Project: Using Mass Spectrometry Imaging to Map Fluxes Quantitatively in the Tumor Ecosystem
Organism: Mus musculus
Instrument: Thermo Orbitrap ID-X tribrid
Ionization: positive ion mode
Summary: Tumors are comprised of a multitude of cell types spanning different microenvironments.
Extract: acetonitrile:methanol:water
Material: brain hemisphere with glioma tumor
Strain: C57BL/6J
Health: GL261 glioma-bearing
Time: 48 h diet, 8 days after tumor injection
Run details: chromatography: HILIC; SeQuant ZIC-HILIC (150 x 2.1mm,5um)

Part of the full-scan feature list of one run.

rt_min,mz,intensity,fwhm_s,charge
8.13,643.211,6.8e3,8,-
8.13,349.074,6.6e3,8,-
8.13,350.077,6.5e3,8,-
8.13,123.080,6.4e3,19,-
8.13,642.207,6.3e3,8,-
8.13,289.969,5.9e3,8,-
8.13,641.205,5.5e3,8,-
8.13,269.107,5.3e3,44,-
8.13,539.122,5.0e3,12,-
8.13,346.063,3.5e3,8,-
8.16,91.029,7.3e4,30,-
8.16,310.115,2.9e4,10,-
8.16,319.064,2.8e4,8,-
8.16,316.135,2.1e4,10,-
8.16,149.064,8.5e3,12,-
8.16,187.000,8.0e3,10,-
8.16,267.987,6.4e3,8,-
8.16,347.067,5.8e3,8,-
8.16,86.096,5.4e3,17,-
8.16,132.057,4.2e3,12,-
8.16,143.001,3.6e3,10,-
8.16,98.060,3.3e3,17,-
8.20,92.036,8.1e4,36,-
8.20,620.183,3.0e4,10,-
8.20,622.190,3.0e4,10,-
8.20,621.187,2.9e4,10,-
8.20,623.193,2.6e4,10,1
8.20,619.180,2.5e4,10,-
8.20,618.176,2.3e4,10,-
8.20,617.173,1.9e4,10,-
8.20,158.960,1.7e4,8,-
8.20,616.170,1.1e4,8,-
8.20,114.091,1.0e4,48,-
8.20,279.686,9.9e3,15,-
8.20,88.076,9.4e3,12,-
8.20,103.075,7.8e3,10,-
8.20,262.140,7.4e3,8,-
8.20,279.071,6.3e3,12,-
8.20,277.103,6.2e3,8,-
8.20,152.057,6.0e3,10,-
8.20,615.166,5.9e3,8,-
8.20,152.093,4.9e3,23,-
8.20,242.917,4.4e3,10,-
8.20,310.595,3.9e3,10,-
8.23,212.092,5.5e4,19,-
8.23,220.935,2.3e4,10,-
8.23,276.930,1.7e4,10,-
8.23,193.996,1.7e4,25,-
8.23,258.920,1.1e4,12,-
8.23,365.974,8.4e3,10,-
8.23,116.071,8.0e3,40,-
8.23,311.598,7.1e3,10,2
8.23,311.096,6.9e3,12,-
8.23,111.080,2.5e3,13,-
8.23,155.070,2.4e3,13,-
8.26,198.952,1.9e4,38,-
8.26,87.044,8.3e3,19,-
8.26,263.087,7.1e3,10,-
8.26,291.082,3.4e3,8,-
8.29,178.975,2.0e4,8,-
8.29,245.077,8.7e3,10,-
8.29,89.060,6.5e3,23,-
8.29,123.080,6.4e3,19,-
8.29,100.024,5.7e3,46,-
8.29,80.045,5.1e3,34,-
8.29,134.045,4.9e3,8,-
8.29,277.986,4.2e3,30,-
8.29,173.081,3.5e3,25,-
8.29,105.055,2.3e3,13,-
8.32,299.004,1.5e4,48,-
8.32,121.086,1.0e4,17,-
8.32,317.015,9.6e3,38,-
8.32,100.076,6.5e3,11,-
8.32,214.927,5.9e3,72,-
8.32,553.846,5.2e3,15,-
8.32,337.934,3.2e3,8,-
8.36,98.984,7.7e4,15,-
8.36,257.978,6.9e4,42,-
8.36,704.863,5.6e4,38,1
8.36,239.967,3.2e4,40,1
8.36,374.905,2.7e4,40,-
8.36,411.918,1.7e4,277,-
8.36,392.915,1.6e4,40,-
8.36,98.983,1.4e4,36,-
8.36,280.994,1.3e4,42,-
8.36,176.963,8.7e3,40,-
8.36,103.131,7.8e3,11,-
8.36,89.115,6.2e3,15,-
8.36,355.019,5.8e3,9,-
8.36,88.233,4.5e3,38,-
8.36,154.061,2.9e3,30,-
8.36,159.113,2.8e3,40,-
8.36,176.985,2.7e3,13,-
8.36,214.253,2.3e3,15,-
8.36,414.849,2.3e3,13,-
8.39,275.988,3.8e4,40,-
8.39,880.827,2.2e4,17,-
8.39,550.868,2.0e4,40,1
8.39,90.091,1.5e4,9,-
8.39,259.975,9.8e3,42,-
